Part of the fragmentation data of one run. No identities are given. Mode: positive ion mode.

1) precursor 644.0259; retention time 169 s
115.039 14
142.130 15
180.031 15
185.061 16
186.081 14
213.068 14
231.104 16
241.052 15
337.112 14
347.126 17
350.863 14
366.115 14
435.086 14
458.257 16
526.112 15
540.014 17
549.184 18
557.145 14
568.859 17
579.922 18
602.022 55
641.001 100

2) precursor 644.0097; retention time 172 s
138.067 6
168.065 6
233.146 7
244.932 7
287.041 6
314.122 6
319.159 5
354.068 5
360.989 7
383.694 6
455.981 6
499.977 6
535.433 6
554.519 6
601.965 6
602.023 18
604.978 5
609.340 6
621.991 6
641.003 30
641.511 6
644.010 100

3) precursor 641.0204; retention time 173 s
167.015 55
186.126 41
214.935 38
227.110 45
261.124 43
263.120 38
269.937 52
327.721 61
351.948 48
434.455 48
453.802 48
472.074 38
477.017 39
491.569 38
507.138 84
529.134 38
538.066 39
562.003 49
562.951 38
576.271 42
602.017 100
629.850 52

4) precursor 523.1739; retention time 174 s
102.051 6
137.057 9
145.030 17
167.119 7
177.055 100
178.062 12
186.095 6
248.125 9
249.157 6
250.143 22
253.898 6
257.011 12
265.154 6
267.170 25
293.160 9
345.119 10
346.123 7
396.253 6
443.220 22
461.319 7
514.933 7
523.170 89

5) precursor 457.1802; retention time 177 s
94.049 5
126.112 6
136.071 6
164.070 9
172.087 5
173.081 8
195.025 8
213.128 5
233.076 6
254.045 7
268.013 6
314.083 20
317.107 7
332.097 100
333.108 20
343.051 5
380.062 6
397.220 5
407.081 6
432.483 6
447.697 7
457.183 15

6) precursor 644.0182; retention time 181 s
123.994 6
169.095 7
189.078 6
217.132 8
260.132 8
262.117 7
320.220 6
328.137 7
352.120 8
375.853 10
435.511 6
498.213 6
556.169 6
592.278 6
597.369 8
602.029 29
603.014 9
622.015 6
636.387 8
641.003 20
641.244 7
644.017 100

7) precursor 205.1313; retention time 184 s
86.099 8
94.065 7
142.982 7
148.087 5
163.003 15
163.057 5
178.122 19
179.123 10
189.136 11
195.079 6
205.133 100

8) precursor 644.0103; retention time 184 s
171.966 6
173.050 9
199.067 6
240.058 6
309.980 6
372.083 6
464.125 6
470.138 6
497.090 10
521.132 7
523.239 6
528.263 7
564.130 6
579.876 6
583.182 6
587.500 8
602.008 7
641.007 44
641.270 6
641.353 7
641.500 6
644.014 100

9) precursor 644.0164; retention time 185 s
189.090 3
233.074 3
254.919 3
436.192 3
437.948 3
440.255 3
455.220 3
460.985 3
503.164 3
511.831 3
522.536 4
528.590 3
541.913 4
586.453 3
602.019 5
603.263 3
633.547 3
635.344 4
641.005 12
641.214 3
641.505 6
644.010 100

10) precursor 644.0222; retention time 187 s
197.028 18
248.071 18
256.073 19
330.136 24
371.078 25
397.214 22
445.149 20
522.795 25
525.131 22
562.237 22
568.465 18
577.150 24
582.003 32
602.022 100
616.176 19
636.701 24
637.975 24
639.746 20
641.012 95
641.459 18
641.505 38
642.314 20

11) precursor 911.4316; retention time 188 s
225.891 6
268.077 6
446.075 6
467.215 100
468.219 25
480.003 8
498.497 6
517.423 8
545.366 8
559.517 9
563.481 7
573.015 11
622.013 9
634.951 7
644.017 7
656.468 7
724.743 7
750.390 6
769.296 8
811.143 11
820.318 8
836.315 8

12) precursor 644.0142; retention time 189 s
140.065 3
220.141 3
227.127 3
229.157 4
266.929 3
313.941 3
350.140 5
437.050 3
441.218 3
495.758 3
499.203 3
540.006 5
553.209 3
553.791 3
569.631 3
602.025 7
603.036 4
622.035 3
624.484 3
641.003 19
641.509 3
644.012 100

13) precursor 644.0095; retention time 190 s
314.153 3
373.180 3
380.049 3
390.925 3
421.154 4
445.374 4
507.112 3
507.983 4
514.286 3
535.395 3
574.586 3
602.023 10
611.450 3
621.997 4
622.254 4
639.618 3
641.000 21
641.202 3
641.334 4
641.495 3
641.543 3
644.011 100

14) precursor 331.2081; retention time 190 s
109.066 5
128.147 6
134.028 6
137.062 5
145.062 6
149.060 22
154.931 5
174.094 8
175.148 5
196.971 6
244.026 5
247.018 6
249.918 6
260.120 5
280.152 7
281.073 5
286.937 6
295.037 6
321.116 5
329.191 19
329.256 5
331.208 100

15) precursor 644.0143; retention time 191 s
166.089 8
175.018 4
206.121 5
331.217 4
400.247 5
403.993 4
459.085 4
460.448 4
476.031 4
491.181 5
491.957 4
497.103 5
506.142 5
561.351 5
573.767 4
598.174 4
602.034 9
619.934 5
622.016 5
623.306 4
641.003 12
644.011 100

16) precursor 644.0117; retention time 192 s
139.071 5
189.048 5
209.134 5
227.109 10
245.939 6
267.124 6
280.116 8
316.069 6
339.221 9
372.079 6
410.098 6
421.503 8
436.105 6
461.807 8
539.018 10
558.464 6
602.023 13
640.965 6
641.010 37
641.502 9
641.668 8
644.010 100

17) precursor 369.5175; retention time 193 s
95.055 44
99.986 30
107.091 34
131.110 36
132.076 34
137.131 30
212.921 33
232.926 32
246.924 32
277.190 35
304.707 33
307.989 35
314.945 32
338.008 68
339.730 49
347.062 33
348.177 36
348.661 42
349.012 100
354.150 43
354.956 37
360.012 33

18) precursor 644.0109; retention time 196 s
173.135 5
215.141 5
264.055 5
307.118 5
327.102 5
341.230 8
363.182 8
367.096 7
421.201 5
421.455 6
435.974 5
477.987 10
481.656 6
596.351 6
600.219 5
602.040 11
640.918 9
641.002 33
641.366 10
641.506 8
642.005 5
644.010 100

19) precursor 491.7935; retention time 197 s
87.102 53
89.064 81
144.079 43
165.055 47
168.948 55
187.146 50
218.136 45
233.165 90
254.147 64
261.163 55
285.129 59
298.165 100
350.991 45
362.222 53
391.218 47
407.082 64
432.058 55
436.523 84
444.005 50
461.264 48
478.457 60
483.155 50

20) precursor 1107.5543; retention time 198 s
115.038 18
133.051 16
163.061 30
164.077 17
191.100 9
257.107 10
260.043 10
295.103 14
339.093 12
340.096 10
421.346 12
422.349 20
439.357 100
440.358 18
457.364 24
458.366 15
537.375 11
572.396 13
633.381 12
755.452 10
924.331 14
1107.545 95

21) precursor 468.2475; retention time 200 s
126.020 9
211.082 6
212.126 8
224.135 8
225.143 7
237.163 6
257.150 6
269.081 6
285.164 13
289.947 6
343.167 11
344.123 14
344.170 53
345.140 7
345.215 6
427.177 7
430.021 6
441.116 6
446.333 6
466.242 7
466.312 7
468.249 100

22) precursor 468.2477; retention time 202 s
143.117 10
156.080 16
172.066 9
208.139 9
219.188 13
220.026 10
229.158 10
267.085 9
269.146 15
272.169 12
285.160 31
312.218 10
317.075 9
343.152 21
344.174 100
345.178 25
347.162 10
407.160 13
444.687 16
466.240 13
466.273 11
468.250 79

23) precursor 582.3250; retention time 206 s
107.069 4
169.058 4
177.052 4
222.076 4
230.851 4
232.132 5
250.060 4
271.130 4
272.190 5
312.860 5
503.050 4
524.489 5
530.007 4
549.509 4
558.010 6
571.321 7
571.865 7
575.257 4
579.055 6
579.291 4
579.837 15
582.325 100

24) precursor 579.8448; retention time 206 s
89.060 100
133.092 66
152.097 76
177.112 66
210.117 76
220.975 76
276.137 82
278.994 68
290.010 68
293.922 87
299.131 66
337.134 68
342.821 74
353.188 79
423.120 76
431.190 95
448.542 74
451.199 68
486.255 68
571.332 74
577.323 76
577.355 68

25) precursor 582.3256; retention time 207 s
109.026 6
117.066 5
136.071 8
206.807 6
232.128 7
298.077 7
337.113 6
474.198 6
525.313 7
532.945 6
554.806 6
556.574 6
558.004 14
558.258 7
571.323 9
572.768 6
579.279 7
579.818 11
580.249 6
580.347 13
580.378 14
582.327 100

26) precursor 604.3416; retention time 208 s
144.075 9
165.096 11
171.115 10
179.018 10
189.167 8
202.072 8
245.140 16
292.039 9
303.174 10
337.203 8
423.347 8
426.655 8
443.219 8
453.200 8
464.224 10
478.028 9
545.508 10
594.355 13
597.283 12
601.863 26
602.298 12
604.336 100

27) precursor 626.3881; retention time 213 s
245.938 8
247.931 4
289.938 5
331.958 3
393.971 3
476.998 3
540.009 4
541.006 12
559.022 5
622.035 4
623.032 100
624.034 26

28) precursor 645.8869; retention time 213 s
100.950 8
133.084 8
162.092 7
169.020 8
184.076 7
199.136 10
208.067 10
267.968 9
323.001 8
325.245 8
335.176 8
341.142 7
370.281 9
413.300 8
421.185 8
434.074 9
529.469 7
559.190 8
568.866 7
617.592 8
622.023 12
644.009 100

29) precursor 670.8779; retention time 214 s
244.096 9
265.167 9
320.191 12
350.145 9
361.131 17
369.951 16
395.052 14
410.182 12
419.250 10
424.195 15
427.010 9
441.349 10
471.103 10
502.813 9
624.024 16
650.023 11
659.380 10
667.371 10
668.406 11
668.443 12
669.035 9
670.885 100

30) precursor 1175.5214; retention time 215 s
261.026 5
279.039 8
319.029 6
335.028 11
349.041 8
377.041 11
395.051 13
525.789 6
581.105 6
622.032 7
792.433 6
809.206 8
809.466 7
810.424 8
810.457 6
1129.512 12
1130.502 6
1147.438 15
1147.523 100
1148.514 32
1149.536 19
1175.510 20

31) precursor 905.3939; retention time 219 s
208.065 9
219.081 8
231.019 5
250.116 5
282.937 6
391.662 7
431.135 7
462.801 7
547.637 7
561.006 6
583.015 6
603.641 6
611.234 8
622.022 9
642.520 6
656.753 6
682.144 9
764.688 7
857.540 6
861.228 7
902.737 6
905.393 100

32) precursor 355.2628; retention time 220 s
117.067 6
133.100 4
147.122 9
158.103 6
176.150 6
185.135 5
187.092 5
207.142 10
211.152 6
213.163 4
227.149 6
229.156 5
241.197 4
257.141 6
261.186 4
267.123 4
310.154 4
324.142 4
333.153 5
337.246 10
353.257 10
355.266 100

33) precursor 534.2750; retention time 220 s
166.091 11
320.140 9
355.193 10
387.141 10
393.208 18
404.162 10
411.223 28
412.224 22
429.198 14
429.230 28
439.244 10
447.241 57
448.245 23
451.238 13
465.249 36
481.222 9
483.217 17
483.268 54
511.260 100
512.263 19
518.593 9
529.263 16

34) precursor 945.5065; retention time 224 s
141.016 16
163.062 30
163.148 13
175.149 17
177.042 11
205.166 11
219.176 14
255.217 11
313.248 12
339.088 11
381.316 17
421.347 43
422.351 30
439.356 96
440.358 21
571.397 26
589.412 23
597.367 11
597.396 11
615.401 17
765.428 13
945.498 100

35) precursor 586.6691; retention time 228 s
89.060 20
124.085 20
133.083 18
155.104 9
158.120 7
168.108 8
177.103 11
188.105 23
199.203 8
210.118 10
237.140 8
260.058 7
298.682 8
303.173 7
319.137 7
343.164 100
355.275 10
458.110 11
462.207 8
463.259 11
488.967 7
586.664 10

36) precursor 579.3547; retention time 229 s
87.046 13
89.059 77
124.081 25
131.069 13
133.085 100
142.941 11
146.098 22
155.098 27
159.105 15
166.092 17
177.081 11
177.111 76
199.120 20
221.140 48
235.795 10
243.153 28
265.162 10
295.165 13
487.141 10
535.943 14
556.251 11
579.347 10

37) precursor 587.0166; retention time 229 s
80.056 8
87.038 6
89.059 13
119.070 6
133.085 8
134.922 6
144.077 6
166.101 6
168.105 7
177.110 28
201.163 9
210.122 13
241.073 6
243.156 9
343.166 100
344.166 6
347.142 6
370.063 7
410.219 7
494.974 9
539.327 6
566.667 6

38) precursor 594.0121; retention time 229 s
80.060 4
89.059 24
102.068 8
124.081 8
133.089 28
144.072 4
164.070 5
166.085 5
177.111 12
199.127 6
207.058 4
211.124 4
219.120 4
323.875 4
343.165 100
344.168 19
438.200 4
466.231 9
467.245 7
577.332 4
591.318 42
592.323 23

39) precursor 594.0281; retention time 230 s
80.054 8
89.061 38
102.071 8
133.086 33
149.012 6
153.081 5
155.101 12
164.073 5
164.102 5
168.110 7
177.114 43
178.115 4
199.127 6
221.137 9
237.128 5
269.128 6
343.166 100
344.172 34
466.240 5
467.240 10
591.320 81
592.316 46

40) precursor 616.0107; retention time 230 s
204.974 28
243.938 46
245.913 20
245.938 100
246.919 25
247.931 37
265.943 25
267.940 20
269.935 24
274.930 25
285.949 25
287.951 27
289.945 45
331.950 31
351.956 30
393.971 40
455.989 21
475.992 24
540.003 40
558.013 34
614.002 20
614.346 28

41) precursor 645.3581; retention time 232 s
124.073 24
133.087 57
144.078 29
177.110 24
188.103 59
207.053 29
221.126 22
235.789 36
245.144 21
265.171 20
279.810 33
309.841 26
375.094 21
394.219 22
399.107 22
555.526 24
565.763 24
637.065 24
642.838 24
643.347 45
643.721 43
645.367 100

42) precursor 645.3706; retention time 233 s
89.059 82
117.087 20
133.085 100
166.091 76
177.112 68
188.102 20
210.116 48
221.141 68
254.141 17
265.163 39
283.168 16
512.051 17
525.146 20
566.273 21
580.017 22
583.106 17
602.009 20
622.021 23
622.058 19
642.985 24
643.263 25
643.697 65

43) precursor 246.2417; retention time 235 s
81.952 5
88.076 6
137.965 4
145.096 4
152.024 5
171.100 5
189.082 6
194.954 4
201.010 3
202.207 5
203.131 7
204.091 4
206.109 10
206.938 7
207.055 5
208.004 5
215.007 5
228.237 4
229.090 6
230.101 5
230.992 4
246.241 100

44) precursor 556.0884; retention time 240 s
80.056 25
87.046 18
88.047 13
89.062 98
102.068 43
109.104 10
124.078 18
133.087 100
146.094 43
155.100 21
164.106 15
177.115 82
199.067 9
199.131 15
210.116 34
221.142 33
232.126 15
243.147 13
346.186 10
415.262 9
475.410 12
494.275 10

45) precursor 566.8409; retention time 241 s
80.055 17
89.061 74
90.063 13
102.068 30
107.079 11
124.082 52
133.087 100
134.089 15
146.096 12
155.097 15
166.088 10
168.106 17
177.112 37
186.119 11
190.124 18
199.124 34
221.138 15
265.159 17
309.190 10
351.207 12
411.220 16
564.068 10

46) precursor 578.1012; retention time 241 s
80.056 30
87.046 11
89.060 74
102.069 31
124.082 28
133.085 100
134.086 8
142.093 10
146.094 30
155.100 23
164.102 6
166.087 8
168.108 23
177.113 62
199.126 23
207.790 6
221.141 24
232.131 9
243.155 11
349.175 7
483.233 7
576.577 8

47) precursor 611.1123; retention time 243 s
87.047 6
89.060 77
102.067 25
111.074 7
117.092 12
124.081 42
133.087 100
144.073 9
146.095 27
155.098 20
166.087 9
168.107 9
175.084 8
177.113 52
180.100 8
188.102 16
219.122 6
221.137 31
263.144 7
309.169 10
569.309 6
604.337 7

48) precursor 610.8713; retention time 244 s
87.045 27
89.061 98
102.069 32
124.082 47
131.071 20
133.086 98
146.093 34
155.097 44
168.104 18
177.113 100
180.102 12
188.104 11
190.122 13
199.124 27
210.116 12
212.132 11
221.139 35
243.153 14
254.149 16
265.166 16
309.183 10
468.254 10

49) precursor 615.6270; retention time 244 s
80.055 27
89.060 73
124.082 18
133.086 100
144.078 23
155.099 31
166.089 32
168.105 19
177.051 15
177.112 69
182.962 19
221.137 40
245.938 15
247.930 41
267.939 32
287.947 19
289.949 17
329.961 15
333.950 15
388.219 14
400.251 18
435.218 14

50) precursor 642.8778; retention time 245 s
87.043 16
89.061 50
102.067 20
117.094 14
124.082 31
133.087 100
144.078 18
146.096 28
166.091 16
168.109 19
177.114 69
188.106 12
199.125 45
210.122 21
221.136 32
232.130 11
235.793 14
243.147 16
254.146 13
265.152 12
320.178 12
641.010 13

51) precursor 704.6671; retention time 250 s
80.056 13
87.045 11
89.061 72
102.068 18
111.076 11
117.094 11
124.083 19
133.087 100
144.075 22
155.096 19
166.090 17
168.108 21
175.090 10
177.113 54
188.104 17
221.136 31
232.132 19
243.154 20
265.171 14
276.158 20
323.846 11
644.005 12

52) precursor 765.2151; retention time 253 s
80.057 10
87.045 8
89.061 79
102.068 26
117.091 12
124.081 27
131.070 12
133.085 100
146.094 21
155.098 28
168.108 24
175.096 14
177.111 57
190.120 14
199.125 10
212.133 5
221.140 29
243.151 28
265.164 27
287.174 8
437.236 6
763.688 8

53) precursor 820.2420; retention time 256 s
87.043 12
89.060 100
102.067 16
113.058 10
117.090 17
124.080 21
133.085 77
134.088 10
146.094 12
155.100 16
166.090 12
175.096 9
177.111 73
178.114 9
190.118 9
199.125 32
221.137 51
243.155 32
265.164 21
287.177 12
818.461 10
818.723 9

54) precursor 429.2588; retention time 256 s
80.057 5
113.056 5
124.081 5
133.082 11
137.062 6
144.075 10
156.107 6
168.106 5
177.104 5
183.077 6
201.111 7
230.998 5
288.061 8
319.076 6
328.155 5
331.172 5
347.718 5
370.231 8
372.186 6
397.301 6
418.077 6
429.257 100

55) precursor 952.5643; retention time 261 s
87.041 17
89.060 96
102.065 16
123.136 13
133.085 100
146.091 13
177.112 71
199.123 26
221.136 25
243.147 19
265.159 23
283.169 12
309.184 13
617.370 14
764.420 13
881.521 12
899.540 11
941.265 14
949.522 17
950.655 15
950.783 21
951.036 25

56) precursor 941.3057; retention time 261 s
87.042 27
89.059 66
102.068 17
117.089 33
133.084 100
159.065 14
161.116 14
177.110 55
190.118 20
199.126 19
221.134 19
233.764 15
234.142 25
243.148 55
265.162 47
287.173 12
309.186 14
357.277 32
793.051 12
908.468 12
938.792 14
939.451 13

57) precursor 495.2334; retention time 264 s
80.058 16
89.058 49
98.066 13
102.065 29
124.078 29
133.078 13
146.094 22
166.089 26
173.121 17
177.111 26
189.037 13
203.093 12
214.108 15
220.115 13
251.073 19
279.023 16
316.190 14
397.268 100
398.277 36
416.098 13
492.936 14
493.180 15

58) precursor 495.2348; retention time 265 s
80.054 15
89.061 26
102.068 13
112.085 9
124.081 9
133.087 15
161.063 13
227.100 10
233.067 10
243.148 10
249.090 9
253.115 10
263.118 14
273.942 12
341.076 9
353.236 8
394.708 9
397.269 100
398.269 44
417.342 9
422.470 9
465.246 12

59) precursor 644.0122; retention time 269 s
89.060 31
102.070 14
117.089 13
124.082 40
131.069 11
133.087 67
146.094 30
168.102 23
177.108 18
210.111 12
215.131 10
233.069 12
243.153 14
263.090 12
485.259 12
490.094 10
518.001 10
602.365 10
611.049 10
635.544 11
641.014 13
644.007 100

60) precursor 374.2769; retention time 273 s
145.101 5
147.117 3
159.117 6
185.132 3
199.149 5
213.163 6
227.144 3
227.179 4
239.179 9
245.154 7
254.203 6
273.186 4
337.252 6
355.263 100
356.266 28
357.270 4
374.277 9

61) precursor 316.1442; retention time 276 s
105.034 7
124.074 16
132.018 9
148.988 9
149.060 100
149.115 8
165.073 10
166.088 15
178.057 8
180.104 65
181.096 13
197.066 9
204.036 17
240.056 25
255.047 8
258.066 28
276.171 9
279.240 9
291.991 9
292.041 9
303.164 18
305.116 9

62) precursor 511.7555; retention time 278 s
95.086 6
129.058 5
177.006 5
188.109 4
219.018 8
229.193 4
251.155 4
279.036 5
293.021 4
311.027 6
335.029 5
347.062 4
425.099 9
481.082 13
491.251 6
491.748 6
500.247 100
500.750 62
501.247 25
501.746 7
502.747 4
511.759 7

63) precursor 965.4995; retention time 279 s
109.098 4
185.087 4
299.156 4
331.097 12
372.170 3
419.147 4
445.138 8
468.277 4
507.090 4
507.130 28
508.142 7
525.148 4
565.592 3
567.710 4
571.203 5
589.275 4
631.279 6
645.213 4
813.243 4
963.031 5
963.517 4
965.505 100

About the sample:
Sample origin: Homo sapiens
MS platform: impact
Preparation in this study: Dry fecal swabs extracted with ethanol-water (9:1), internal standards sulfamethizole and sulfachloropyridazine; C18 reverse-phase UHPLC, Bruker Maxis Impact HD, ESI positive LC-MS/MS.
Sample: clinical group: healthy; time: day 6; material: feces; extract: ethanol-water (9:1); method: C18 reverse phase, ESI positive, Maxis Impact HD
Dataset: Malawi Legume Study
Accession: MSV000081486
